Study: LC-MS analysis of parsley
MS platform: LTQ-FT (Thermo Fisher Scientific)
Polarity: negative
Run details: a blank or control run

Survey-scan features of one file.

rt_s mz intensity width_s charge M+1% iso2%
1928 736.6479 8.3e2 25 - - -
1933 613.8764 7.9e2 28 - - -
1938 581.5790 1.4e3 76 - - -
1938 736.6608 9.4e2 61 - - -
1938 552.5008 7.2e2 76 - - -
1946 526.2004 1.1e3 46 - - -
1946 480.4443 8.0e2 21 - - -
1951 650.0252 7.8e2 10 - - -
1954 581.6001 9.3e2 24 - - -
1954 690.6380 7.6e2 30 - - -
1954 736.6802 7.5e2 18 - - -
1954 480.4538 7.2e2 10 - - -
1959 649.9812 1.0e3 15 - - -
1959 613.8717 8.5e2 18 - - -
1972 650.0203 1.0e3 13 - - -
1977 581.5768 1.1e3 39 - - -
1977 526.1898 1.1e3 39 - - -
1977 480.4331 7.4e2 31 - - -
1977 581.5684 7.1e2 13 - - -
1990 526.2017 1.1e3 13 - - -
1998 1381.2025 8.2e2 44 - - -
2001 581.5676 1.4e3 14 - - -
2001 526.1783 1.2e3 11 - - -
2001 649.9846 1.2e3 14 - - -
2001 613.8755 8.8e2 11 - - -
2001 736.6489 8.5e2 16 - - -
2001 552.4899 7.6e2 11 - - -
2004 526.1938 1.4e3 24 - - -
2004 690.6219 7.8e2 37 - - -
2004 552.5043 7.2e2 29 - - -
2004 1104.9800 7.1e2 19 - - -
2006 581.5808 1.4e3 24 - - -
2006 649.9976 1.2e3 52 - - -
2006 613.8876 9.9e2 52 - - -
2006 480.4384 9.6e2 37 - - -
2012 526.2064 1.1e3 38 - - -
2012 650.0209 7.9e2 21 - - -
2012 480.4522 7.2e2 19 - - -
2017 1381.2319 8.1e2 11 - - -
2020 526.1978 1.2e3 10 - - -
